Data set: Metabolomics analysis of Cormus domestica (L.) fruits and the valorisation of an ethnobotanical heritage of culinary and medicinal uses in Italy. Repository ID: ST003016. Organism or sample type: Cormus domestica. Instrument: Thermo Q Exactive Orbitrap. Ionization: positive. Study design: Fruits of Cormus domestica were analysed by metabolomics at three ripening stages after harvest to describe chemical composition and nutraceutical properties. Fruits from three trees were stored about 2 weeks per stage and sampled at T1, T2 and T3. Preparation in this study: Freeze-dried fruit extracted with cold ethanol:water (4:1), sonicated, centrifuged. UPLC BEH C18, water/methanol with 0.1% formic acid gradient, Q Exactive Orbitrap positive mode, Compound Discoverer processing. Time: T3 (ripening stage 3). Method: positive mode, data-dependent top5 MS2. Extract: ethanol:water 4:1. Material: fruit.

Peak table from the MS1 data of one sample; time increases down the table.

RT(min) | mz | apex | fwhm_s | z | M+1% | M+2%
9.52 | 323.2191 | 1.2e6 | 6 | - | - | -
9.52 | 403.2814 | 8.4e5 | 5 | - | - | -
9.52 | 195.0653 | 6.2e5 | 10 | - | - | -
9.53 | 324.2165 | 5.3e6 | 4 | 1 | 19 | -
9.53 | 338.2320 | 3.7e6 | 4 | 1 | 22 | -
9.53 | 310.2350 | 2.5e6 | 3 | - | - | -
9.53 | 363.1111 | 2.5e6 | 4 | - | - | -
9.53 | 369.1282 | 2.0e6 | 5 | - | - | -
9.53 | 310.2009 | 1.7e6 | 6 | - | - | -
9.53 | 121.0283 | 1.4e6 | 6 | - | - | -
9.53 | 288.2533 | 1.3e6 | 3 | - | - | -
9.53 | 387.0775 | 1.3e6 | 6 | - | - | -
9.53 | 379.0834 | 8.3e5 | 6 | - | - | -
9.53 | 395.1377 | 8.1e5 | 3 | - | - | -
9.53 | 407.2038 | 6.1e5 | 7 | - | - | -
9.53 | 347.1336 | 5.5e5 | 6 | - | - | -
9.53 | 481.2041 | 5.0e5 | 3 | - | - | -
9.55 | 377.2660 | 2.5e6 | 9 | 1 | 22 | -
9.55 | 391.2452 | 2.0e6 | 3 | - | - | -
9.55 | 347.2554 | 1.6e6 | 3 | - | - | -
9.55 | 191.1793 | 1.5e6 | 3 | - | - | -
9.55 | 355.2838 | 6.6e5 | 6 | - | - | -
9.56 | 141.9584 | 2.1e6 | 3 | - | - | -
9.56 | 346.3099 | 1.8e6 | 3 | - | - | -
9.57 | 348.3257 | 5.2e6 | 4 | - | - | -
9.57 | 493.3285 | 2.2e6 | 2 | - | - | -
9.57 | 315.1934 | 1.4e6 | 6 | - | - | -
9.57 | 471.3461 | 1.0e6 | 5 | - | - | -
9.59 | 91.0543 | 4.4e6 | 3 | - | - | -
9.59 | 91.0525 | 2.4e6 | 3 | - | - | -
9.59 | 83.0815 | 2.2e6 | 3 | - | - | -
9.59 | 240.2683 | 1.2e6 | 3 | - | - | -
9.59 | 293.2446 | 1.1e6 | 6 | - | - | -
9.59 | 359.2546 | 9.8e5 | 2 | - | - | -
9.60 | 361.2216 | 4.9e6 | 3 | - | - | -
9.60 | 378.2486 | 1.3e6 | 3 | - | - | -
9.60 | 337.1768 | 7.8e5 | 3 | - | - | -
9.60 | 337.2724 | 5.1e5 | 6 | - | - | -
9.61 | 333.2033 | 4.8e6 | 3 | - | - | -
9.61 | 317.2085 | 4.6e6 | 4 | 1 | 20 | -
9.61 | 277.2161 | 3.9e6 | 4 | 1 | 16 | -
9.61 | 293.1721 | 3.0e6 | 3 | - | - | -
9.61 | 291.1929 | 1.5e6 | 5 | - | - | -
9.61 | 495.3443 | 1.4e6 | 3 | - | - | -
9.61 | 311.2211 | 7.2e5 | 5 | - | - | -
9.62 | 222.1826 | 4.8e6 | 3 | - | - | -
9.62 | 393.2607 | 2.0e6 | 4 | - | - | -
9.62 | 366.2921 | 8.6e5 | 16 | - | - | -
9.64 | 285.2422 | 2.7e6 | 4 | 1 | 18 | -
9.64 | 284.3309 | 1.5e6 | 3 | - | - | -
9.64 | 271.2265 | 1.5e6 | 5 | - | - | -
9.64 | 409.2558 | 6.2e5 | 11 | - | - | -
9.65 | 141.9584 | 2.1e6 | 9 | - | - | -
9.65 | 185.1144 | 1.6e6 | 54 | - | - | -
9.67 | 157.0833 | 1.7e6 | 54 | - | - | -
9.67 | 287.1979 | 1.6e6 | 3 | - | - | -
9.67 | 423.3081 | 6.3e5 | 8 | - | - | -
9.68 | 365.2659 | 4.1e6 | 6 | 1 | 24 | -
9.68 | 473.3621 | 2.4e6 | 3 | - | - | -
9.68 | 455.3514 | 1.9e6 | 3 | - | - | -
9.68 | 173.0781 | 1.2e6 | 52 | - | - | -
9.68 | 217.1042 | 9.9e5 | 53 | - | - | -
9.68 | 213.1457 | 8.6e5 | 37 | - | - | -
9.68 | 437.3409 | 7.6e5 | 3 | - | - | -
9.68 | 275.1980 | 7.3e5 | 6 | - | - | -
9.69 | 318.2401 | 3.9e6 | 6 | 1 | 21 | -
9.69 | 296.2582 | 1.2e6 | 6 | - | - | -
9.69 | 149.0179 | 5.0e5 | 16 | - | - | -
9.71 | 303.1693 | 2.0e6 | 2 | - | - | -
9.71 | 235.1664 | 1.3e6 | 3 | - | - | -
9.72 | 298.2739 | 7.4e5 | 3 | - | - | -
9.72 | 120.1017 | 5.0e5 | 124 | - | - | -
9.73 | 313.2735 | 2.8e6 | 3 | 1 | 16 | -
9.73 | 265.1771 | 1.5e6 | 2 | - | - | -
9.73 | 467.3491 | 1.5e6 | 2 | - | - | -
9.73 | 299.2579 | 1.3e6 | 4 | - | - | -
9.73 | 379.2815 | 1.2e6 | 4 | - | - | -
9.73 | 281.2473 | 1.1e6 | 7 | - | - | -
9.73 | 339.2503 | 9.8e5 | 4 | - | - | -
9.73 | 347.2188 | 7.3e5 | 6 | - | - | -
9.73 | 425.2871 | 6.3e5 | 7 | - | - | -
9.73 | 263.2368 | 5.5e5 | 4 | - | - | -
9.75 | 320.2558 | 6.5e6 | 4 | 1 | 18 | -
9.75 | 280.2633 | 2.1e6 | 4 | - | - | -
9.75 | 214.2162 | 1.9e6 | 3 | - | - | -
9.75 | 172.9877 | 6.2e5 | 54 | - | - | -
9.75 | 342.2999 | 5.1e5 | 5 | - | - | -
9.75 | 187.0573 | 4.8e5 | 163 | - | - | -
9.76 | 290.2325 | 4.0e6 | 2 | - | - | -
9.76 | 349.2346 | 3.7e6 | 5 | 1 | 20 | -
9.76 | 310.2375 | 3.7e6 | 3 | - | - | -
9.76 | 231.1588 | 2.5e6 | 2 | - | - | -
9.76 | 107.0490 | 1.4e6 | 3 | - | - | -
9.76 | 345.2033 | 1.4e6 | 5 | - | - | -
9.76 | 255.2316 | 1.3e6 | 6 | - | - | -
9.76 | 139.1116 | 1.2e6 | 4 | - | - | -
9.76 | 411.0933 | 1.1e6 | 4 | - | - | -
9.76 | 318.2636 | 1.0e6 | 2 | - | - | -
9.76 | 419.3131 | 6.7e5 | 4 | - | - | -
9.76 | 171.1376 | 5.2e5 | 7 | - | - | -
9.76 | 407.2762 | 5.0e5 | 12 | - | - | -
9.77 | 361.2710 | 4.6e6 | 4 | 1 | 22 | -
9.77 | 283.1489 | 4.3e6 | 3 | - | - | -
9.77 | 149.0231 | 3.9e6 | 14 | - | - | -
9.77 | 305.1308 | 3.4e6 | 5 | - | - | -
9.77 | 309.2422 | 3.2e6 | 4 | - | - | -
9.77 | 291.1929 | 2.9e6 | 4 | - | - | -
9.77 | 339.2892 | 2.7e6 | 3 | - | - | -
9.77 | 104.1068 | 1.6e6 | 4 | - | - | -
9.77 | 342.2222 | 1.3e6 | 3 | - | - | -
9.77 | 121.1010 | 9.0e5 | 4 | - | - | -
9.77 | 255.1929 | 6.6e5 | 5 | - | - | -
9.79 | 339.1904 | 5.8e6 | 3 | 1 | 20 | -
9.79 | 179.1428 | 3.7e6 | 3 | - | - | -
9.79 | 478.2821 | 3.7e6 | 3 | - | - | -
9.79 | 456.2689 | 2.6e6 | 3 | - | - | -
9.79 | 434.2559 | 2.3e6 | 3 | - | - | -
9.79 | 365.1997 | 2.1e6 | 3 | - | - | -
9.79 | 453.7913 | 1.9e6 | 3 | - | - | -
9.79 | 354.3000 | 1.6e6 | 3 | - | - | -
9.79 | 224.0559 | 1.1e6 | 2 | - | - | -
9.79 | 333.1826 | 1.0e6 | 5 | - | - | -
9.79 | 435.2715 | 9.2e5 | 3 | - | - | -
9.79 | 379.1790 | 8.7e5 | 6 | - | - | -
9.79 | 107.0701 | 8.5e5 | 4 | - | - | -
9.79 | 467.2932 | 4.9e5 | 3 | - | - | -
9.80 | 500.2951 | 3.7e6 | 3 | 2 | 55 | -
9.80 | 522.3083 | 3.0e6 | 3 | 2 | 64 | -
9.80 | 519.8306 | 2.5e6 | 3 | 2 | 53 | -
9.80 | 497.8175 | 2.4e6 | 3 | - | - | -
9.80 | 447.3077 | 5.5e5 | 13 | - | - | -
9.81 | 111.1167 | 5.3e6 | 3 | - | - | -
9.81 | 304.2481 | 4.3e6 | 3 | - | - | -
9.81 | 287.2215 | 2.7e6 | 2 | - | - | -
9.81 | 439.3390 | 9.0e5 | 3 | - | - | -
9.81 | 523.3250 | 9.0e5 | 3 | - | - | -
9.81 | 75.0997 | 4.9e5 | 52 | - | - | -
9.82 | 493.3284 | 4.2e6 | 4 | 1 | 35 | -
9.82 | 313.2347 | 3.2e6 | 6 | 1 | 17 | -
9.82 | 300.2896 | 1.2e6 | 2 | - | - | -
9.82 | 307.2607 | 9.5e5 | 6 | - | - | -
9.84 | 335.2189 | 2.8e6 | 4 | - | - | -
9.84 | 315.1564 | 2.1e6 | 3 | - | - | -
9.84 | 393.2608 | 1.6e6 | 6 | - | - | -
9.84 | 471.3465 | 1.4e6 | 4 | - | - | -
9.84 | 463.3389 | 5.7e5 | 5 | - | - | -
9.84 | 281.0481 | 5.3e5 | 32 | - | - | -
9.84 | 323.2557 | 4.9e5 | 9 | - | - | -
9.85 | 341.2060 | 4.8e6 | 3 | - | - | -
9.85 | 357.2608 | 3.4e6 | 3 | - | - | -
9.85 | 381.1946 | 1.0e6 | 3 | - | - | -
9.85 | 263.1979 | 9.9e5 | 6 | - | - | -
9.86 | 302.3051 | 4.5e6 | 3 | - | - | -
9.86 | 320.2557 | 3.6e6 | 3 | - | - | -
9.86 | 401.2870 | 3.1e6 | 3 | - | - | -
9.86 | 525.3546 | 2.1e6 | 3 | - | - | -
9.86 | 113.0959 | 1.1e6 | 11 | - | - | -
9.86 | 283.2247 | 6.9e5 | 12 | - | - | -
9.86 | 365.3025 | 5.9e5 | 4 | - | - | -
9.86 | 261.1307 | 5.4e5 | 51 | - | - | -
9.88 | 312.2530 | 3.4e6 | 3 | - | - | -
9.88 | 395.2765 | 2.2e6 | 4 | 1 | 30 | -
9.88 | 183.1016 | 1.8e6 | 3 | - | - | -
9.88 | 375.2140 | 1.5e6 | 2 | - | - | -
9.88 | 445.3133 | 1.4e6 | 3 | - | - | -
9.88 | 226.1587 | 1.3e6 | 2 | - | - | -
9.88 | 481.3648 | 8.1e5 | 3 | - | - | -
9.88 | 355.2838 | 4.9e5 | 11 | - | - | -
9.89 | 595.3445 | 6.4e6 | 5 | 1 | 35 | -
9.89 | 551.3185 | 5.8e6 | 5 | 1 | 31 | -
9.89 | 419.2403 | 4.6e6 | 3 | 1 | 20 | -
9.89 | 458.3112 | 8.7e5 | 5 | - | - | -
9.89 | 253.2156 | 6.6e5 | 5 | - | - | -
9.89 | 301.2152 | 6.5e5 | 5 | - | - | -
9.90 | 639.3708 | 5.0e6 | 4 | 1 | 35 | -
9.90 | 507.2924 | 5.0e6 | 6 | 1 | 28 | -
9.90 | 311.1261 | 3.1e6 | 5 | - | - | -
9.90 | 502.3371 | 1.7e6 | 5 | - | - | -
9.92 | 683.3971 | 4.3e6 | 4 | 1 | 41 | -
9.92 | 727.4235 | 3.4e6 | 4 | 1 | 51 | -
9.92 | 121.0646 | 2.6e6 | 5 | - | - | -
9.92 | 634.4155 | 2.4e6 | 4 | 1 | 34 | -
9.92 | 546.3631 | 2.2e6 | 5 | 1 | 31 | -
9.92 | 397.2192 | 2.2e6 | 4 | - | - | -
9.92 | 678.4417 | 2.1e6 | 5 | 1 | 37 | -
9.92 | 590.3894 | 2.0e6 | 5 | 1 | 43 | -
9.92 | 375.2057 | 1.5e6 | 2 | - | - | -
9.92 | 339.2525 | 1.2e6 | 3 | - | - | -
9.92 | 165.0910 | 9.7e5 | 4 | - | - | -
9.92 | 435.3075 | 8.3e5 | 6 | - | - | -
9.93 | 371.3263 | 5.3e6 | 3 | - | - | -
9.93 | 353.2659 | 4.0e6 | 3 | - | - | -
9.93 | 393.3085 | 3.6e6 | 3 | - | - | -
9.93 | 458.3471 | 2.8e6 | 3 | - | - | -
9.93 | 351.2503 | 2.8e6 | 4 | 1 | 18 | -
9.93 | 441.2454 | 2.6e6 | 3 | - | - | -
9.93 | 771.4492 | 2.3e6 | 4 | - | - | -
9.93 | 291.1928 | 2.0e6 | 3 | - | - | -
9.93 | 421.2345 | 2.0e6 | 3 | - | - | -
9.93 | 722.4674 | 1.9e6 | 4 | - | - | -
9.93 | 335.2553 | 1.9e6 | 3 | - | - | -
9.93 | 419.7340 | 1.7e6 | 3 | - | - | -
9.93 | 438.7679 | 1.6e6 | 3 | - | - | -
9.93 | 416.7548 | 1.6e6 | 3 | - | - | -
9.93 | 766.4940 | 1.5e6 | 3 | - | - | -
9.93 | 313.2733 | 1.1e6 | 3 | - | - | -
9.93 | 815.4761 | 1.1e6 | 3 | - | - | -
9.93 | 461.3234 | 5.9e5 | 5 | - | - | -
9.94 | 75.0439 | 5.4e6 | 21 | - | - | -
9.94 | 319.2241 | 5.3e6 | 3 | - | - | -
9.94 | 282.2789 | 3.2e6 | 10 | 1 | 24 | -
9.94 | 516.3885 | 3.1e6 | 3 | - | - | -
9.94 | 473.3651 | 1.2e6 | 4 | - | - | -
9.95 | 509.2873 | 3.9e6 | 3 | - | - | -
9.95 | 79.0752 | 3.5e6 | 19 | - | - | -
9.95 | 560.4145 | 3.0e6 | 3 | - | - | -
9.95 | 322.2713 | 2.4e6 | 2 | - | - | -
9.95 | 102.0090 | 4.9e5 | 85 | - | - | -
9.97 | 641.3653 | 6.1e6 | 3 | 1 | 32 | -
9.97 | 324.2530 | 4.8e6 | 2 | - | - | -
9.97 | 562.3936 | 2.8e6 | 3 | - | - | -
9.97 | 511.3382 | 8.9e5 | 10 | - | - | -
9.98 | 685.3920 | 4.4e6 | 4 | 1 | 50 | -
9.98 | 107.0490 | 4.3e6 | 3 | - | - | -
9.98 | 74.3787 | 4.2e6 | 3 | - | - | -
9.98 | 74.3774 | 3.5e6 | 3 | - | - | -
9.98 | 73.8281 | 2.7e6 | 3 | - | - | -
9.98 | 195.1014 | 2.4e6 | 4 | - | - | -
9.98 | 73.8269 | 2.1e6 | 3 | - | - | -
9.98 | 91.4603 | 2.1e6 | 4 | - | - | -
9.98 | 78.7200 | 1.9e6 | 2 | - | - | -
9.98 | 648.4671 | 1.4e6 | 3 | - | - | -
9.98 | 693.3796 | 1.1e6 | 3 | - | - | -
9.99 | 445.2779 | 5.9e6 | 2 | - | - | -
9.99 | 387.2212 | 5.0e6 | 3 | 2 | 43 | -
9.99 | 409.2343 | 3.4e6 | 3 | - | - | -
9.99 | 729.4184 | 3.3e6 | 3 | - | - | -
9.99 | 79.2706 | 2.9e6 | 3 | - | - | -
9.99 | 884.5931 | 2.9e6 | 3 | - | - | -
9.99 | 407.2873 | 2.6e6 | 4 | - | - | -
9.99 | 79.2691 | 2.5e6 | 3 | - | - | -
9.99 | 773.4441 | 2.3e6 | 3 | 1 | 40 | -
9.99 | 431.2479 | 1.8e6 | 3 | - | - | -
9.99 | 84.1624 | 1.7e6 | 3 | - | - | -
9.99 | 781.4321 | 1.5e6 | 3 | - | - | -
9.99 | 84.1608 | 1.5e6 | 3 | - | - | -
9.99 | 423.7669 | 1.5e6 | 3 | - | - | -
9.99 | 817.4700 | 1.4e6 | 3 | - | - | -
9.99 | 465.2422 | 1.0e6 | 4 | - | - | -
9.99 | 439.3176 | 8.6e5 | 5 | - | - | -
10.00 | 522.3083 | 4.8e6 | 2 | - | - | -
10.00 | 429.3005 | 4.1e6 | 3 | 2 | 42 | -
10.00 | 467.2913 | 3.9e6 | 3 | - | - | -
10.00 | 451.3137 | 3.5e6 | 3 | 2 | 51 | -
10.00 | 473.3264 | 2.7e6 | 5 | - | - | -
10.00 | 519.8305 | 2.7e6 | 3 | - | - | -
10.00 | 293.2085 | 2.2e6 | 4 | - | - | -
10.00 | 446.2367 | 2.0e6 | 3 | - | - | -
10.00 | 424.2234 | 2.0e6 | 3 | - | - | -
10.00 | 468.2497 | 1.9e6 | 3 | 2 | 43 | -
10.00 | 933.5745 | 1.8e6 | 3 | - | - | -
10.00 | 455.3513 | 1.2e6 | 4 | - | - | -
10.00 | 298.2739 | 1.2e6 | 13 | - | - | -
10.00 | 541.8437 | 1.1e6 | 3 | - | - | -
10.00 | 591.2706 | 6.8e5 | 4 | - | - | -
10.00 | 271.2266 | 6.1e5 | 3 | - | - | -
10.01 | 320.2557 | 4.5e6 | 3 | - | - | -
10.01 | 467.3492 | 1.1e6 | 5 | - | - | -
10.03 | 249.1823 | 1.7e6 | 3 | - | - | -
10.03 | 373.1618 | 1.4e6 | 4 | - | - | -
10.03 | 263.1979 | 5.0e5 | 11 | - | - | -
10.03 | 315.2290 | 4.8e5 | 27 | - | - | -
10.04 | 319.2241 | 4.0e6 | 7 | 1 | 23 | -
10.04 | 297.2413 | 2.1e6 | 10 | 1 | 18 | -
10.04 | 283.2241 | 2.0e6 | 5 | - | - | -
10.04 | 295.1877 | 1.5e6 | 36 | - | - | -
10.04 | 162.9913 | 1.2e6 | 3 | - | - | -
10.04 | 331.2604 | 1.1e6 | 3 | - | - | -
10.04 | 241.0679 | 8.4e5 | 45 | - | - | -
10.04 | 463.3390 | 7.1e5 | 15 | - | - | -
10.04 | 291.2293 | 5.7e5 | 22 | - | - | -
10.06 | 228.2319 | 4.1e6 | 2 | - | - | -
10.06 | 145.0493 | 3.2e6 | 46 | - | - | -
10.06 | 250.2138 | 2.3e6 | 2 | - | - | -
10.06 | 405.2971 | 5.5e5 | 12 | - | - | -
10.07 | 274.2139 | 2.6e6 | 10 | 1 | 19 | -
10.07 | 252.2319 | 1.4e6 | 9 | - | - | -
10.07 | 499.3751 | 7.5e5 | 3 | - | - | -
10.08 | 391.3177 | 4.0e6 | 4 | 1 | 27 | -
10.08 | 104.1068 | 2.3e6 | 4 | - | - | -
10.08 | 307.2241 | 2.2e6 | 7 | 1 | 16 | -
10.08 | 337.2345 | 1.8e6 | 6 | - | - | -
10.08 | 323.2190 | 1.1e6 | 6 | - | - | -
10.08 | 118.0860 | 8.4e5 | 18 | - | - | -
10.08 | 285.2421 | 6.5e5 | 8 | - | - | -
10.08 | 301.2136 | 5.1e5 | 5 | - | - | -
10.10 | 353.2658 | 3.5e6 | 3 | - | - | -
10.10 | 262.2139 | 3.2e6 | 2 | - | - | -
10.10 | 240.2318 | 2.4e6 | 2 | - | - | -
10.10 | 493.3283 | 1.2e6 | 3 | - | - | -
10.10 | 311.2190 | 8.1e5 | 8 | - | - | -
10.10 | 445.3278 | 6.1e5 | 5 | - | - | -
10.11 | 483.3803 | 6.1e6 | 3 | 1 | 31 | -
10.11 | 419.3127 | 2.2e6 | 5 | 1 | 28 | -
10.11 | 269.2086 | 8.9e5 | 4 | - | - | -
10.12 | 321.2397 | 6.1e6 | 4 | 1 | 18 | -
10.12 | 311.2941 | 4.3e6 | 3 | 1 | 21 | -
10.12 | 313.2734 | 1.7e6 | 4 | - | - | -
10.14 | 293.2085 | 2.0e6 | 3 | - | - | -
10.14 | 141.9583 | 1.5e6 | 4 | - | - | -
10.14 | 299.2578 | 1.4e6 | 3 | - | - | -
10.14 | 395.2764 | 9.2e5 | 5 | - | - | -
10.14 | 298.2138 | 5.7e5 | 6 | - | - | -
10.15 | 312.3622 | 5.7e6 | 3 | 1 | 22 | -
10.15 | 675.4701 | 4.2e6 | 3 | - | - | -
10.15 | 391.2451 | 1.7e6 | 2 | - | - | -
10.15 | 389.3021 | 1.2e6 | 7 | - | - | -
10.15 | 401.3020 | 8.5e5 | 3 | - | - | -
10.15 | 479.3491 | 6.8e5 | 6 | - | - | -
10.16 | 331.2241 | 6.4e6 | 6 | 1 | 18 | -
10.16 | 305.2099 | 8.8e5 | 4 | - | - | -
10.16 | 269.2473 | 4.9e5 | 36 | - | - | -
10.18 | 437.3409 | 2.6e6 | 3 | 1 | 33 | -
10.18 | 309.2414 | 2.1e6 | 7 | - | - | -
10.18 | 140.0680 | 1.6e6 | 16 | - | - | -
10.18 | 409.3459 | 1.6e6 | 3 | - | - | -
10.18 | 227.1249 | 1.6e6 | 122 | - | - | -
10.18 | 335.2917 | 1.5e6 | 4 | - | - | -
10.18 | 485.1120 | 1.4e6 | 3 | - | - | -
10.18 | 365.1931 | 1.2e6 | 3 | - | - | -
10.18 | 327.2505 | 8.0e5 | 6 | - | - | -
10.18 | 309.2762 | 7.2e5 | 3 | - | - | -
10.18 | 490.3885 | 5.8e5 | 8 | - | - | -
10.18 | 313.2136 | 5.3e5 | 4 | - | - | -
10.19 | 455.3514 | 4.0e6 | 10 | 1 | 33 | -
10.19 | 355.1522 | 1.2e6 | 4 | - | - | -
10.19 | 379.2453 | 9.0e5 | 7 | - | - | -
10.19 | 465.3548 | 5.9e5 | 8 | - | - | -
10.19 | 143.0315 | 4.9e5 | 175 | - | - | -
10.20 | 323.2554 | 6.4e6 | 3 | 1 | 19 | -
10.20 | 333.2397 | 5.9e6 | 4 | 1 | 20 | -
10.20 | 477.3335 | 4.3e6 | 3 | - | - | -
10.20 | 283.2630 | 2.8e6 | 3 | - | - | -
10.20 | 293.2467 | 2.1e6 | 5 | - | - | -
10.20 | 295.2244 | 9.8e5 | 6 | - | - | -
10.20 | 235.2053 | 9.7e5 | 5 | - | - | -
10.20 | 253.2135 | 7.7e5 | 6 | - | - | -
10.20 | 363.2504 | 6.4e5 | 12 | - | - | -
10.20 | 407.2766 | 5.6e5 | 6 | - | - | -
10.20 | 345.2382 | 5.5e5 | 6 | - | - | -
10.22 | 369.3835 | 4.4e6 | 3 | - | - | -
10.22 | 312.1843 | 4.0e6 | 3 | - | - | -
10.22 | 349.2346 | 1.2e6 | 10 | - | - | -
10.22 | 421.3288 | 9.7e5 | 6 | - | - | -
10.22 | 285.2785 | 6.0e5 | 4 | - | - | -
10.22 | 361.2710 | 5.2e5 | 7 | - | - | -
10.23 | 307.2604 | 1.8e6 | 4 | - | - | -
10.23 | 589.3407 | 1.1e6 | 6 | - | - | -
10.23 | 205.1583 | 1.0e6 | 5 | - | - | -
10.23 | 463.3024 | 8.8e5 | 5 | - | - | -
10.23 | 395.3131 | 8.6e5 | 3 | - | - | -
10.23 | 419.2761 | 7.3e5 | 5 | - | - | -
10.24 | 316.2034 | 4.6e6 | 5 | 1 | 24 | 14
10.24 | 430.3886 | 4.5e6 | 3 | - | - | -
10.24 | 261.2210 | 3.3e6 | 5 | 1 | 19 | -
10.24 | 407.3127 | 2.8e6 | 6 | 1 | 26 | -
10.24 | 362.1999 | 2.2e6 | 4 | 1 | 25 | -
10.24 | 323.3054 | 1.7e6 | 4 | - | - | -
10.24 | 368.2168 | 1.1e6 | 4 | - | - | -
10.24 | 551.3547 | 9.7e5 | 4 | - | - | -
10.24 | 507.3287 | 8.8e5 | 4 | - | - | -
10.24 | 595.3808 | 6.9e5 | 4 | - | - | -
10.24 | 639.4072 | 6.8e5 | 3 | - | - | -
10.24 | 243.2104 | 6.6e5 | 4 | - | - | -
10.24 | 386.1662 | 5.3e5 | 4 | - | - | -
10.24 | 309.2892 | 5.1e5 | 3 | - | - | -
10.26 | 337.2345 | 2.2e6 | 3 | - | - | -
10.26 | 262.2140 | 1.8e6 | 4 | - | - | -
10.26 | 240.2318 | 1.7e6 | 5 | - | - | -
10.26 | 141.9584 | 1.4e6 | 13 | - | - | -
10.26 | 355.3203 | 1.2e6 | 5 | - | - | -
10.26 | 341.3047 | 1.1e6 | 3 | - | - | -
10.27 | 297.2398 | 3.8e6 | 6 | 1 | 17 | -
10.27 | 293.2086 | 2.5e6 | 3 | - | - | -
10.27 | 323.2943 | 7.2e5 | 3 | - | - | -
10.27 | 349.1814 | 5.5e5 | 15 | - | - | -
10.28 | 247.1690 | 1.6e6 | 2 | - | - | -
10.28 | 207.1740 | 1.5e6 | 3 | - | - | -
10.28 | 371.1623 | 1.4e6 | 13 | - | - | -
10.28 | 754.5737 | 1.3e6 | 3 | - | - | -
10.28 | 514.4249 | 1.2e6 | 3 | - | - | -
10.28 | 343.2839 | 9.7e5 | 6 | - | - | -
10.28 | 288.2297 | 9.1e5 | 6 | - | - | -
10.28 | 493.3091 | 8.7e5 | 3 | - | - | -
10.28 | 266.2476 | 7.2e5 | 5 | - | - | -
10.28 | 336.3102 | 6.6e5 | 5 | - | - | -
10.28 | 149.0070 | 4.9e5 | 17 | - | - | -
10.30 | 403.3177 | 4.0e6 | 4 | 1 | 27 | -
10.30 | 380.3366 | 1.7e6 | 5 | - | - | -
10.30 | 257.1894 | 1.1e6 | 5 | - | - | -
